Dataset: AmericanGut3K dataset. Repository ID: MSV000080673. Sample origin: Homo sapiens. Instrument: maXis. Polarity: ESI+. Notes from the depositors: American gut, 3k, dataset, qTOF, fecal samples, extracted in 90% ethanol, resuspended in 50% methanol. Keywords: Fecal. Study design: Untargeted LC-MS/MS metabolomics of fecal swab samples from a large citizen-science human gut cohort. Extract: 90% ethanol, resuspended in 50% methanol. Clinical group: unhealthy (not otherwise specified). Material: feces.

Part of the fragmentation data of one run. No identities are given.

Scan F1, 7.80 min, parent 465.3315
92.0604 237, 117.0928 453, 123.1179 474, 135.1204 360, 137.0645 237, 142.0909 402, 173.1499 227, 194.1950 247, 227.2056 443, 255.2120 288, 283.2698 237, 293.1561 309, 297.2673 319, 307.1870 216, 343.2612 309, 343.3552 546, 344.2993 247, 345.2882 247, 349.3149 227, 367.2745 329, 405.2881 999, 437.2752 309

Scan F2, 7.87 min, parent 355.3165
75.0274 143, 99.0622 59, 107.0885 69, 113.0778 69, 115.0589 82, 117.0726 64, 121.0680 59, 133.0870 79, 147.0823 169, 175.1482 82, 184.0748 66, 195.1332 64, 239.0460 87, 293.8373 97, 313.2943 222, 331.3098 999, 331.4079 77, 332.2984 171, 332.3299 64, 338.3410 59, 349.3126 112, 353.2816 128

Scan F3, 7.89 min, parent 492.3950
89.0607 369, 98.9807 54, 102.0681 103, 111.0718 75, 117.0927 78, 133.0825 57, 143.1096 55, 147.1210 65, 150.0944 55, 171.1391 291, 177.1199 111, 199.1712 207, 211.9624 57, 221.1396 103, 233.2292 55, 251.2031 65, 267.2641 78, 283.2651 121, 297.2750 300, 311.2946 999, 312.3001 251, 478.8322 55

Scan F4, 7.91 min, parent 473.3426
87.0432 55, 89.0609 177, 95.0855 49, 131.0717 45, 133.0867 264, 171.1422 145, 177.1118 236, 199.1702 72, 227.2041 97, 283.2626 41, 311.2953 999, 312.2950 172, 471.3310 85

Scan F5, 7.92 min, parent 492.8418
89.0609 93, 133.0870 86, 171.1388 65, 177.1124 86, 199.1720 100, 227.2009 72, 297.2812 118, 311.2966 999, 312.2986 138

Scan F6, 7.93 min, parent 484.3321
89.0595 55, 95.0854 47, 133.0839 150, 135.1160 41, 166.0939 60, 171.1394 87, 311.2957 999, 312.2997 311, 481.3512 93

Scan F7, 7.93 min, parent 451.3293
85.1031 90, 87.0416 77, 89.0595 380, 95.0822 41, 98.9820 47, 109.0809 46, 116.9952 64, 133.0873 256, 163.1398 42, 171.1373 153, 177.1166 238, 178.9485 46, 183.1732 121, 227.2008 139, 229.9780 44, 287.1750 67, 298.2755 41, 311.2963 999, 312.3001 220, 399.2617 51

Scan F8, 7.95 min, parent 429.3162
89.0609 300, 95.0858 41, 102.0694 44, 129.0593 41, 133.0860 341, 171.1440 41, 177.1132 208, 177.1609 46, 178.1167 54, 214.9120 47, 221.1425 76, 228.1979 47, 283.2686 44, 311.2940 999, 312.2970 137, 312.3303 44

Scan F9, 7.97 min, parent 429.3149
89.0606 441, 90.0638 48, 106.1172 45, 111.1199 49, 131.0761 52, 133.0860 205, 141.1666 45, 171.1373 51, 175.0972 57, 221.1410 57, 227.2065 138, 228.2121 49, 267.2695 93, 311.2946 999, 312.0035 46, 312.2965 205, 313.2962 80, 325.3405 49, 327.2115 46, 427.3020 138

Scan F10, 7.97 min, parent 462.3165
89.0621 128, 91.0753 45, 111.1211 71, 113.1354 44, 133.0896 138, 166.0866 46, 177.1181 41, 239.1574 52, 239.7681 71, 260.1320 50, 283.2186 62, 283.2640 999, 284.2657 155, 311.2961 336, 312.2988 102

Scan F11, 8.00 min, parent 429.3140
80.0557 61, 85.1027 71, 87.0423 52, 89.0611 334, 97.1015 58, 133.0872 263, 134.0918 52, 171.1416 72, 177.1121 242, 219.1194 49, 221.1395 104, 267.2712 129, 309.1959 78, 311.2964 999, 312.2964 161, 371.2189 44

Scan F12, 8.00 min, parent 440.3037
83.0856 775, 95.0863 571, 97.1053 530, 123.1176 489, 133.0770 489, 137.1331 408, 158.9282 387, 199.1819 754, 213.0571 530, 225.1848 489, 261.1506 958, 267.2697 734, 268.2564 612, 307.8274 550, 311.2958 999, 351.2233 612, 353.2562 530, 383.3144 367, 438.3445 612, 438.4183 489, 438.5055 612, 440.3010 938

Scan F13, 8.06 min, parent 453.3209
81.0717 45, 109.1040 77, 179.9518 62, 180.0939 89, 201.9678 49, 255.2336 40, 267.0830 77, 273.1646 59, 311.2954 200, 366.1601 40, 423.9599 62, 449.4944 40, 451.3064 52, 453.3215 999

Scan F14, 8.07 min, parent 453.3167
83.0859 53, 100.0741 36, 283.1650 45, 286.2672 26, 311.2976 282, 387.7592 84, 388.2327 50, 396.3212 43, 433.2987 33, 453.3214 999

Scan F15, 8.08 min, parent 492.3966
89.0630 99, 97.1015 41, 133.0900 41, 186.0301 58, 192.1784 61, 209.1010 43, 238.1255 43, 253.2032 43, 283.2631 153, 284.2743 125, 311.2957 999, 312.3022 173, 369.3127 48, 407.2877 53, 422.8384 41, 457.3533 49, 458.3535 53, 476.1312 41

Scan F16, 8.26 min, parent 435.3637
85.1014 41, 89.0531 46, 98.9853 899, 198.0196 46, 213.0006 41, 311.2971 999, 312.3021 162, 357.2399 64, 409.4305 44, 417.3553 88, 433.2982 59

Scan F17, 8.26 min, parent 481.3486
152.1489 33, 195.1262 74, 254.1459 41, 261.2436 46, 311.1921 46, 311.2944 596, 312.3022 209, 313.3000 66, 329.3361 61, 348.6997 53, 352.7083 46, 361.3439 26, 439.8878 30, 443.3610 30, 461.3801 117, 461.5552 56, 462.3735 40, 464.3872 35, 478.3668 56, 479.3338 87, 481.3525 999

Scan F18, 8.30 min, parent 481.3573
87.0459 199, 89.0598 50, 117.0923 86, 165.0981 94, 240.8864 55, 283.1722 64, 283.2436 47, 288.0676 64, 298.7720 77, 308.2639 58, 311.2936 263, 417.7490 83, 466.3604 69, 481.3523 999

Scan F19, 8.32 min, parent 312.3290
83.0869 125, 97.0987 58, 102.0936 72, 134.1099 72, 141.0717 72, 143.0876 48, 159.1188 130, 173.1099 74, 173.1315 61, 199.1514 64, 268.2982 77, 270.2839 188, 296.3257 61, 312.3258 999

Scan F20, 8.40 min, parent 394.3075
81.0690 634, 83.0856 780, 135.1191 536, 149.0218 463, 150.0298 999, 201.9555 780, 202.0155 658, 237.7947 512, 250.2152 780, 273.1434 488, 302.8014 463, 309.2823 488, 377.3159 390, 392.2880 950

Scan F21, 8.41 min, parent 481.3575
97.1024 57, 199.1691 43, 216.0827 39, 225.0350 75, 255.2795 52, 284.3013 50, 345.3036 86, 423.3403 48, 425.3164 43, 454.3102 84, 461.3767 79, 462.3732 48, 478.4796 41, 479.4144 45, 479.4537 54, 479.5598 86, 481.3510 999

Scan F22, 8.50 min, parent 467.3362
97.1036 46, 115.0788 41, 133.0896 28, 159.1186 46, 161.0789 35, 167.0680 28, 173.0941 40, 227.1958 66, 267.1386 58, 283.1766 41, 308.9243 36, 312.2948 51, 329.3198 36, 331.3406 28, 408.2373 53, 427.3075 35, 429.4470 36, 462.3599 61, 464.4349 28, 465.3696 41, 467.3316 999

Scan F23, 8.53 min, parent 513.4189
511.3606 891, 513.4123 999

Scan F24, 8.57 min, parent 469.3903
123.1189 23, 191.1855 46, 279.3024 27, 343.6822 53, 466.3766 27, 466.5282 55, 467.3335 235, 467.5052 30, 467.5358 67, 469.3854 999

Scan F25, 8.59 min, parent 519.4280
95.0824 92, 114.0657 88, 123.1182 111, 147.1042 154, 171.1395 164, 191.0976 88, 201.1605 79, 221.1465 75, 283.2796 75, 311.2979 999, 312.2938 347, 393.3285 65, 401.3311 128, 402.2869 98, 419.9779 65, 461.3592 79, 462.3672 85, 503.3405 95, 516.3161 85, 516.3510 160, 517.3646 102, 517.5154 69

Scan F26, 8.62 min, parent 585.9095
117.0902 167, 124.1237 95, 133.1008 111, 171.1357 103, 177.1104 100, 199.1280 134, 227.2021 999, 228.2017 209, 234.2285 106, 255.2260 100, 303.1792 95, 309.2734 157, 348.2498 95, 404.0385 108, 404.3942 100, 405.3815 142, 406.3751 108, 525.4210 167, 569.3226 93, 583.3976 348, 583.4279 291, 585.9023 173

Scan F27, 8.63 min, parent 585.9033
118.0987 84, 149.1357 108, 151.1514 91, 217.1264 96, 227.2030 999, 228.2038 155, 233.1760 127, 249.8456 91, 255.2342 105, 275.7024 103, 344.3438 96, 345.3527 196, 403.4007 127, 405.3747 96, 407.2961 112, 425.3128 86, 525.4272 136, 570.2934 96, 577.9006 115, 583.3677 148, 583.4213 205, 585.9009 244

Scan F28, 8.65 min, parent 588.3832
95.0884 73, 109.1021 86, 117.0909 265, 121.0731 77, 172.7847 77, 173.1609 86, 199.1690 121, 227.1682 79, 227.2032 448, 228.2084 90, 255.2319 104, 301.7172 101, 345.3490 225, 466.4004 174, 479.8369 77, 485.3080 82, 525.4250 97, 526.4242 77, 585.9077 168, 586.0087 73, 586.4111 79, 588.3860 999

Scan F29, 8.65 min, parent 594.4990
227.2018 67, 310.3148 70, 311.3166 115, 327.3380 46, 339.3267 999, 340.3295 250, 577.4738 148, 591.4243 71, 592.4254 58, 594.5007 70

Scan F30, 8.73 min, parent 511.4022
98.9888 72, 134.0892 62, 147.1219 42, 157.1232 72, 158.1260 42, 183.1779 40, 195.1263 59, 227.2045 202, 228.2023 47, 256.2665 100, 283.2674 42, 284.2649 44, 310.3156 57, 312.1582 42, 347.3433 45, 369.1782 38, 468.3572 42, 497.4034 59, 508.5504 685, 509.3758 81, 509.5489 358, 511.3987 999

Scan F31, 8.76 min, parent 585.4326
99.0765 44, 115.0729 75, 115.1133 79, 117.0925 157, 123.1215 44, 175.1328 148, 202.1440 73, 224.9207 47, 226.2129 75, 233.1833 49, 267.1718 50, 301.7189 49, 346.3779 44, 537.4401 53, 538.5984 47, 558.0254 79, 577.8580 49, 582.5844 52, 583.2747 46, 583.3557 81, 583.4217 212, 585.4330 999

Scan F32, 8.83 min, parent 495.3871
81.9922 62, 85.1057 58, 87.0471 60, 98.9863 999, 134.0843 52, 139.1562 54, 157.1227 49, 170.1610 56, 171.1417 69, 255.2348 47, 267.1754 140, 268.1689 47, 284.8224 54, 303.3024 73, 320.7834 49, 360.3747 97, 435.3648 79, 447.3251 52, 457.3412 90, 492.2858 84, 493.2317 92, 493.3945 64

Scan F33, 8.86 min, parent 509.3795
98.9862 61, 117.0891 52, 158.9482 86, 227.1993 162, 228.2005 82, 244.0381 86, 254.2472 125, 284.2885 70, 311.2904 86, 312.3004 110, 436.3704 52, 451.3623 64, 493.4478 64, 506.4786 70, 506.5708 61, 506.9674 76, 507.2912 101, 509.3856 999

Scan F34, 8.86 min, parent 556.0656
87.0441 132, 101.1007 64, 122.1079 55, 123.1206 55, 124.0872 152, 175.1392 85, 198.0175 70, 227.1991 245, 228.2024 94, 233.1762 79, 244.1706 73, 275.2787 51, 299.3470 60, 311.3031 73, 317.3230 51, 373.3929 160, 436.4522 73, 441.3523 58, 446.3184 53, 553.2974 58, 553.4086 999, 554.4141 322

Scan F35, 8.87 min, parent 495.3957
89.0593 67, 98.9850 999, 99.0816 57, 99.1218 114, 116.9958 164, 127.1172 82, 127.1529 50, 153.0043 62, 193.1972 55, 195.1235 47, 203.1820 55, 208.2173 74, 267.1711 208, 283.1782 59, 435.3568 347, 457.3453 50, 492.4359 94, 493.2379 79, 493.4223 50, 493.4585 57, 493.4850 62, 493.5356 84

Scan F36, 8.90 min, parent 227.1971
85.1021 79, 95.0814 54, 97.1017 79, 136.1229 76, 157.0519 43, 198.1969 133, 227.2006 999

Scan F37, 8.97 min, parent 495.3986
80.9755 71, 83.0817 79, 87.0450 59, 89.0594 63, 98.9843 999, 116.9958 146, 267.1668 61, 273.1640 53, 313.2809 65, 319.1873 51, 359.3752 65, 435.3740 110, 436.3543 43, 495.3987 100

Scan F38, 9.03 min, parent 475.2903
98.9850 999, 116.9962 125, 267.1688 50, 363.1687 57, 435.3641 121, 436.3667 84

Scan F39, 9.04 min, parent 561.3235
124.0866 76, 281.2969 180, 282.2805 887, 283.2801 44, 299.3081 97, 309.3221 98, 310.3113 999, 311.3217 46, 327.3417 120, 352.3393 43, 559.3851 232, 561.3257 260

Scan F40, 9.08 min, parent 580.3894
97.0645 99, 101.0595 133, 115.1122 155, 135.1187 114, 147.0889 124, 176.1398 121, 207.1001 105, 215.1467 158, 227.2033 461, 228.2075 201, 244.1663 90, 255.2376 306, 267.1775 114, 282.2825 226, 283.2701 213, 309.2811 102, 436.3659 99, 535.4959 124, 577.4371 130, 577.9198 121, 578.5135 167, 580.3912 999

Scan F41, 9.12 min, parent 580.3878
108.0883 153, 111.1211 153, 117.0922 627, 175.1454 423, 195.8076 194, 215.1392 158, 227.1964 306, 244.1641 285, 255.2334 280, 280.2631 158, 282.2830 240, 283.2605 214, 323.2108 214, 401.4135 484, 403.3600 178, 438.7861 163, 464.8340 158, 563.3707 163, 577.3931 459, 577.4437 265, 578.4207 229, 580.3919 999

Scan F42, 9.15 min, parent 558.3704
87.0446 193, 117.0919 77, 124.0889 564, 137.1086 74, 151.1445 72, 217.2032 88, 219.2186 116, 227.2038 138, 229.2067 72, 249.2619 72, 255.2321 135, 265.1693 85, 284.2637 74, 311.2953 80, 357.0739 91, 457.2799 129, 538.4007 88, 555.4227 88, 555.9010 74, 556.3022 85, 556.5474 113, 558.3746 999

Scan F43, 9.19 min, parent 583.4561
117.0931 47, 255.2287 53, 283.2639 120, 387.3225 40, 558.0044 50, 581.4386 999, 583.4540 660

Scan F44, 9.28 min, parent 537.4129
81.0295 33, 87.0448 162, 135.0783 45, 175.1397 49, 225.0409 48, 235.1585 58, 253.0449 31, 254.9889 40, 256.2612 31, 259.1584 39, 261.2533 57, 281.3038 70, 282.2795 360, 283.2832 79, 284.1696 31, 329.0677 58, 339.0384 45, 367.1007 48, 405.3464 36, 476.3127 48, 510.4251 55, 537.4165 999

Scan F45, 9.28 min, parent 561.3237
80.0547 40, 124.0863 74, 125.0861 62, 153.0576 48, 171.1407 67, 199.1681 71, 227.2018 999, 228.2061 163, 255.2306 115, 258.1630 45, 281.3046 64, 282.2809 521, 283.2618 189, 284.2661 101, 299.3020 45, 310.3149 400, 327.3372 101, 559.3825 266, 561.3285 310

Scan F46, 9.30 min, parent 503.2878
117.0912 59, 199.1297 54, 250.2562 67, 458.2837 116, 500.4578 59, 501.3454 52, 503.2814 999

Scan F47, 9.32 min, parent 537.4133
87.0445 44, 145.0844 28, 161.1182 24, 198.9097 52, 206.1180 32, 216.1355 36, 227.2028 50, 264.1841 29, 281.2949 73, 282.2770 127, 283.2871 38, 295.2182 25, 299.3091 39, 301.0580 25, 358.0727 25, 458.1382 32, 509.4035 49, 533.3416 33, 535.3356 29, 535.4241 47, 535.8796 28, 537.4164 999

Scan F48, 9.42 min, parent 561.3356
81.0682 97, 98.9825 68, 118.0946 65, 123.1171 58, 124.0846 295, 270.2600 75, 281.1738 78, 281.2960 272, 282.2810 383, 284.1607 75, 299.3036 136, 309.2802 58, 310.3137 435, 327.3431 143, 405.0328 65, 457.4103 58, 485.4288 62, 558.5240 81, 559.3050 52, 559.3804 999

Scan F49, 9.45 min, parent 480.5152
98.9840 404, 145.1403 74, 225.1059 62, 228.2278 59, 256.2598 80, 258.2525 86, 261.1773 59, 267.1656 89, 268.1645 68, 284.2917 80, 309.2205 105, 340.3576 55, 359.2135 59, 435.3577 68, 465.3329 65, 465.3695 55, 480.5165 999

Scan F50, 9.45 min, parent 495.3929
80.9741 56, 98.9848 999, 100.9903 75, 111.0454 61, 116.9983 72, 123.1205 72, 157.1351 83, 203.1291 64, 210.2314 69, 239.1495 51, 255.2224 128, 267.1732 294, 325.2914 45, 349.3463 64, 435.3542 136, 436.3671 104, 457.3351 211, 477.8178 59, 490.9840 48, 493.2255 51, 493.4643 64, 493.5574 115

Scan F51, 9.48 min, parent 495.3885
80.9749 67, 95.0876 79, 98.9844 999, 100.9857 52, 110.1085 49, 116.9958 103, 240.2718 54, 257.2296 40, 267.1711 334, 268.1742 63, 270.2309 54, 435.3568 301, 436.3546 72, 453.3396 52, 454.9904 85, 457.3174 137, 492.5090 61, 493.1867 47, 493.4306 110, 493.5376 52

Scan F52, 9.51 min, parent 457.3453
267.1529 32, 276.8573 36, 279.1642 32, 286.9874 32, 338.2400 45, 411.2712 50, 455.3518 36, 455.4179 39, 457.3432 999

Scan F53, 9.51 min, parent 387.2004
166.1242 64, 255.2338 83, 341.2008 118, 367.2053 51, 385.2162 111, 385.2598 137, 385.3979 64, 387.2038 999

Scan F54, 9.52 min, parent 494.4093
98.9844 999, 99.1166 43, 158.9859 44, 255.2375 58, 267.1727 204, 268.1702 66, 435.3596 297, 457.3379 52, 459.8299 46, 492.4295 42

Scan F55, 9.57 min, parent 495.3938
98.9536 45, 98.9850 999, 111.1102 51, 161.0219 45, 175.1489 43, 240.2663 70, 267.1743 267, 435.3176 63, 435.3751 182, 436.3566 47, 458.3438 108, 493.2211 89

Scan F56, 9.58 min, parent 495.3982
95.8625 50, 98.9618 59, 98.9843 999, 100.9913 56, 116.9989 105, 184.8587 41, 280.8206 49, 315.2004 41, 435.3606 173, 493.2233 68

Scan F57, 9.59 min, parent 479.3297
87.0460 53, 98.9843 999, 116.9943 51, 169.2018 54, 174.1406 41, 227.1948 43, 228.2272 51, 267.1755 231, 268.1739 77, 284.2917 56, 286.2997 44, 346.8461 43, 435.3619 249, 436.3583 113, 437.3766 69, 479.3282 299

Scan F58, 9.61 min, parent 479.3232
98.9842 999, 267.1729 96, 435.3630 103, 436.3600 57, 459.2738 58

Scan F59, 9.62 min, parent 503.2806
109.1044 79, 121.0850 97, 177.1635 69, 253.0976 88, 399.2613 91, 414.2809 53, 458.2864 75, 501.2837 101, 501.3426 176, 501.3886 53, 503.2814 999

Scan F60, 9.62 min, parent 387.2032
93.0716 98, 112.0130 61, 161.1274 70, 223.0668 52, 228.0413 55, 250.9986 86, 338.3442 49, 339.3394 55, 341.0761 107, 341.1349 86, 341.1646 92, 385.2588 284, 387.1995 999

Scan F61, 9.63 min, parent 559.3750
87.0439 336, 97.0983 52, 116.9957 48, 124.0885 802, 125.0898 103, 175.1375 59, 248.2803 50, 256.1747 52, 261.1680 44, 277.2213 42, 282.2808 42, 291.1979 67, 376.4003 40, 436.3648 38, 499.3401 59, 500.3634 38, 515.3135 122, 555.4131 42, 556.2715 38, 556.5306 82, 557.3674 63, 559.3822 999

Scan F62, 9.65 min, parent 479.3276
87.0400 57, 98.9582 84, 98.9848 999, 111.1184 69, 199.1688 66, 213.0635 50, 239.8980 45, 256.2694 46, 267.1766 235, 268.1691 62, 271.2572 43, 311.1311 84, 432.3544 53, 435.3644 160, 436.3671 77, 479.3253 523

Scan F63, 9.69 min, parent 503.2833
87.0475 51, 213.0288 59, 223.1070 65, 226.2166 70, 283.2797 73, 311.2966 112, 362.3578 90, 399.2311 48, 457.2707 123, 483.3580 45, 500.3599 65, 501.3140 65, 501.3505 112, 503.2798 999
